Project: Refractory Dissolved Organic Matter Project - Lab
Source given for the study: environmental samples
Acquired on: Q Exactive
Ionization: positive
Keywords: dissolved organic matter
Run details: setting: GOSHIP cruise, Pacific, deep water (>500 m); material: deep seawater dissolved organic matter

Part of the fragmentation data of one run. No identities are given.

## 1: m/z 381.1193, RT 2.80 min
363.152;1.00, 363.120;0.99, 349.141;0.54, 349.103;0.68, 345.144;0.19, 345.105;0.28, 336.146;0.19, 335.161;0.28, 335.123;0.65, 331.129;0.22, 321.144;0.27, 321.108;0.48, 319.129;0.20, 317.111;0.36, 307.128;0.32, 307.092;0.23, 303.133;0.28, 303.096;0.21

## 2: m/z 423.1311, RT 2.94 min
423.128;1.00, 405.172;0.27, 405.122;0.34, 391.153;0.21, 391.108;0.24, 387.120;0.09, 377.175;0.11, 377.136;0.26, 373.143;0.08, 373.102;0.12, 363.157;0.12, 363.119;0.18, 361.137;0.08, 359.118;0.14, 345.139;0.10, 345.110;0.14, 331.128;0.11, 317.108;0.08

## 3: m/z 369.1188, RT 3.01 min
353.120;0.26, 352.175;0.40, 352.139;1.00, 352.102;0.35, 338.123;0.54, 338.087;0.34, 335.112;0.24, 334.129;0.42, 324.109;0.23, 320.113;0.33, 310.129;0.32, 306.132;0.42, 306.097;0.27, 296.112;0.38, 292.118;0.36, 292.081;0.22, 278.101;0.29, 252.122;0.26

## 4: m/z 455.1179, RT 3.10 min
438.162;0.65, 438.142;0.61, 424.125;0.72, 410.134;0.33, 406.114;0.67, 396.132;0.45, 392.137;0.46, 382.113;0.43, 378.116;1.00, 375.108;0.34, 364.105;0.43, 360.109;0.36, 357.134;0.33, 347.112;0.42, 346.130;0.32, 336.107;0.33, 273.076;0.24, 129.169;0.31

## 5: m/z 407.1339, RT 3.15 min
407.138;1.00, 390.158;0.05, 389.172;0.19, 389.135;0.32, 379.147;0.06, 375.159;0.09, 375.121;0.21, 371.121;0.07, 361.175;0.05, 361.138;0.16, 357.108;0.07, 347.160;0.05, 347.124;0.14, 345.143;0.05, 343.127;0.09, 333.145;0.07, 333.114;0.07, 329.112;0.10

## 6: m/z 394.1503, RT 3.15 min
377.175;0.47, 377.135;1.00, 363.158;0.29, 363.121;0.87, 359.122;0.25, 350.126;0.15, 349.140;0.53, 345.109;0.30, 335.163;0.16, 335.125;0.52, 333.145;0.14, 331.120;0.22, 321.145;0.14, 321.109;0.22, 317.112;0.34, 303.132;0.13, 303.096;0.14, 271.097;0.13

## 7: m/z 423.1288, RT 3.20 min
423.128;1.00, 405.171;0.27, 405.130;0.21, 391.153;0.24, 391.109;0.20, 387.158;0.07, 387.118;0.07, 377.174;0.10, 377.135;0.20, 373.142;0.11, 373.103;0.08, 363.158;0.11, 363.120;0.18, 359.122;0.12, 349.142;0.09, 345.146;0.09, 345.108;0.12, 331.122;0.09

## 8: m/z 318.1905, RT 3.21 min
304.135;0.16, 300.161;0.36, 300.127;1.00, 300.091;0.38, 290.141;0.49, 290.106;0.43, 286.109;0.24, 274.110;0.27, 272.126;0.52, 272.094;0.50, 259.110;0.26, 258.113;0.35, 258.079;0.24, 244.097;0.23, 240.103;0.22, 230.118;0.25, 212.070;0.16, 206.076;0.27

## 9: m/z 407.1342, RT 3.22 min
407.140;1.00, 390.156;0.06, 389.176;0.17, 389.134;0.29, 375.156;0.12, 375.119;0.22, 371.121;0.05, 363.152;0.05, 362.124;0.05, 361.138;0.18, 357.102;0.07, 347.123;0.18, 345.143;0.05, 343.125;0.10, 333.106;0.07, 329.112;0.08, 315.129;0.06, 301.110;0.05

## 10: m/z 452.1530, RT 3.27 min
435.186;0.95, 435.130;1.00, 421.169;0.89, 421.116;0.98, 417.129;0.56, 407.144;0.82, 403.155;0.36, 403.110;0.75, 399.114;0.36, 393.131;0.73, 389.132;0.85, 379.153;0.37, 379.116;0.47, 375.157;0.56, 375.118;0.93, 361.140;0.50, 361.103;0.44, 347.122;0.42

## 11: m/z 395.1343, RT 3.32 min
395.138;1.00, 378.114;0.07, 377.173;0.21, 377.134;0.43, 363.156;0.18, 363.120;0.34, 359.121;0.12, 349.139;0.22, 345.109;0.13, 335.160;0.06, 335.123;0.20, 333.144;0.07, 331.124;0.13, 321.145;0.06, 321.108;0.09, 317.111;0.16, 303.094;0.06, 289.112;0.07

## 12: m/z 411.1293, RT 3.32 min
393.172;0.90, 393.125;1.00, 379.153;0.96, 379.111;0.89, 375.153;0.30, 375.112;0.39, 365.135;0.59, 361.140;0.53, 361.107;0.46, 351.156;0.40, 351.120;0.56, 347.121;0.47, 337.142;0.42, 333.106;0.64, 329.103;0.26, 319.121;0.34, 315.126;0.25, 305.107;0.31

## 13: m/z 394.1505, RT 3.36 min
377.174;0.46, 377.132;1.00, 363.156;0.40, 363.118;0.94, 359.119;0.19, 349.137;0.60, 345.145;0.17, 345.106;0.32, 335.160;0.19, 335.123;0.57, 333.139;0.16, 331.118;0.23, 321.144;0.23, 321.107;0.26, 317.109;0.42, 313.108;0.16, 303.091;0.15, 271.095;0.17

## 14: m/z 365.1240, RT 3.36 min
348.138;0.21, 347.160;0.74, 347.121;1.00, 333.144;0.79, 333.107;0.88, 329.098;0.20, 320.149;0.20, 319.164;0.25, 319.125;0.61, 315.133;0.18, 305.148;0.28, 305.111;0.54, 301.102;0.19, 291.133;0.27, 287.098;0.26, 276.121;0.17, 273.108;0.20, 259.093;0.20

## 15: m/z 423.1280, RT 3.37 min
423.126;1.00, 405.169;0.28, 405.122;0.25, 391.151;0.28, 391.110;0.18, 387.154;0.09, 377.172;0.10, 377.133;0.17, 373.139;0.12, 373.102;0.10, 363.156;0.11, 363.116;0.17, 359.114;0.10, 349.142;0.10, 345.137;0.11, 345.104;0.11, 331.117;0.08, 317.108;0.09

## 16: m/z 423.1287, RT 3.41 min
423.125;1.00, 405.168;0.26, 405.121;0.20, 391.152;0.28, 391.108;0.19, 387.155;0.09, 379.140;0.07, 377.173;0.10, 377.132;0.18, 373.139;0.11, 363.156;0.14, 363.115;0.17, 359.119;0.12, 349.138;0.12, 345.141;0.11, 345.105;0.14, 331.125;0.10, 317.105;0.08

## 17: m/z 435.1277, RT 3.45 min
435.125;1.00, 417.169;0.17, 417.117;0.16, 403.152;0.20, 403.106;0.07, 391.145;0.05, 389.173;0.10, 389.128;0.12, 385.138;0.06, 375.156;0.11, 375.115;0.10, 371.158;0.06, 371.115;0.08, 361.138;0.08, 357.141;0.10, 357.108;0.07, 347.119;0.06, 343.122;0.06

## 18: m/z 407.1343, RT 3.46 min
407.136;1.00, 389.174;0.20, 389.134;0.28, 375.157;0.14, 375.120;0.25, 371.159;0.05, 363.154;0.05, 361.139;0.20, 357.146;0.06, 357.108;0.09, 347.161;0.06, 347.124;0.18, 343.125;0.08, 333.141;0.06, 333.103;0.06, 329.110;0.09, 319.124;0.05, 315.130;0.07

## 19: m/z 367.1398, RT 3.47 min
350.126;0.14, 349.179;0.38, 349.141;1.00, 335.161;0.23, 335.125;0.98, 331.121;0.17, 322.125;0.21, 321.143;0.38, 317.114;0.36, 307.129;0.50, 305.147;0.15, 303.121;0.24, 293.151;0.17, 293.114;0.36, 289.117;0.32, 285.114;0.13, 271.098;0.14, 182.081;0.14

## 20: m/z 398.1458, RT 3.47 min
381.137;1.00, 371.121;0.32, 367.157;0.41, 367.121;0.60, 355.165;0.27, 355.127;0.27, 353.180;0.20, 353.144;0.34, 349.104;0.35, 339.126;0.62, 335.129;0.47, 325.110;0.18, 321.112;0.52, 311.092;0.19, 307.134;0.27, 283.098;0.24, 269.083;0.27, 113.925;0.24

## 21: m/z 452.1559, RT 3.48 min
435.186;0.73, 435.140;1.00, 421.167;0.88, 421.115;0.71, 417.164;0.31, 417.126;0.38, 407.144;0.44, 403.153;0.40, 403.109;0.56, 393.125;0.52, 389.128;0.46, 379.148;0.46, 375.156;0.45, 375.116;0.81, 361.138;0.50, 357.139;0.30, 347.116;0.45, 333.099;0.31

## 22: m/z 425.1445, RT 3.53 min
425.145;1.00, 407.182;0.10, 407.143;0.31, 393.173;0.16, 393.127;0.36, 389.130;0.12, 379.152;0.18, 375.116;0.19, 365.132;0.16, 361.135;0.14, 351.157;0.17, 351.119;0.13, 347.120;0.25, 333.142;0.10, 333.106;0.11, 329.105;0.10, 305.109;0.09, 301.107;0.12

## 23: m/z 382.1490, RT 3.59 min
365.174;0.53, 365.137;0.95, 351.159;0.34, 351.122;1.00, 347.120;0.24, 338.127;0.24, 337.141;0.62, 333.110;0.49, 323.128;0.45, 319.123;0.45, 309.146;0.27, 309.112;0.20, 305.110;0.48, 295.132;0.19, 292.120;0.19, 291.098;0.19, 277.112;0.19, 259.095;0.37

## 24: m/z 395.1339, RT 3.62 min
395.136;1.00, 377.173;0.23, 377.132;0.31, 363.157;0.19, 363.120;0.34, 359.115;0.09, 349.136;0.19, 345.145;0.08, 345.107;0.11, 335.160;0.07, 335.123;0.25, 332.115;0.06, 331.119;0.12, 321.145;0.10, 321.108;0.08, 317.110;0.13, 289.105;0.09, 271.096;0.08

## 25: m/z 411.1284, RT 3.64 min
393.173;0.80, 393.131;0.44, 379.154;1.00, 379.110;0.48, 375.114;0.26, 365.171;0.34, 365.134;0.45, 361.142;0.52, 361.102;0.29, 351.157;0.35, 351.116;0.48, 347.121;0.39, 337.141;0.49, 333.144;0.50, 333.096;0.46, 319.130;0.36, 315.088;0.31, 287.089;0.31

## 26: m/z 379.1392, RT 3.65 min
362.125;0.17, 361.177;0.44, 361.139;1.00, 361.096;0.18, 351.157;0.17, 347.161;0.35, 347.124;0.97, 343.119;0.22, 334.129;0.21, 333.142;0.59, 329.111;0.28, 319.128;0.65, 315.126;0.25, 305.112;0.19, 301.114;0.33, 287.097;0.16, 273.111;0.23, 255.100;0.19

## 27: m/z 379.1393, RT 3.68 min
361.177;0.41, 361.139;1.00, 347.162;0.33, 347.125;0.90, 343.124;0.16, 334.131;0.18, 333.143;0.65, 329.112;0.25, 319.128;0.66, 315.129;0.27, 305.147;0.18, 305.112;0.22, 301.115;0.32, 291.129;0.15, 287.130;0.18, 287.098;0.17, 273.115;0.23, 255.101;0.15

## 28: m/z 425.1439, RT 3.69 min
425.144;1.00, 407.192;0.13, 407.141;0.30, 393.177;0.15, 393.128;0.40, 389.129;0.14, 379.150;0.22, 375.159;0.14, 375.118;0.19, 365.135;0.31, 361.137;0.17, 351.156;0.33, 351.117;0.10, 347.121;0.25, 343.121;0.10, 333.106;0.11, 329.105;0.11, 319.127;0.09

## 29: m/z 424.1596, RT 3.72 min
407.193;0.53, 407.141;0.97, 393.173;0.69, 393.126;1.00, 389.129;0.35, 379.152;0.54, 375.116;0.70, 365.135;0.78, 361.134;0.57, 351.158;0.42, 351.119;0.46, 347.121;0.73, 333.139;0.34, 333.101;0.47, 329.105;0.33, 319.118;0.40, 315.127;0.31, 273.112;0.32

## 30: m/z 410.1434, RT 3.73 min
393.170;0.80, 393.125;0.60, 379.153;1.00, 379.113;0.55, 366.157;0.27, 365.179;0.29, 365.137;0.44, 361.140;0.54, 351.159;0.51, 351.120;0.53, 348.148;0.27, 347.116;0.42, 337.141;0.50, 337.104;0.28, 333.144;0.46, 333.100;0.43, 319.129;0.38, 305.106;0.28
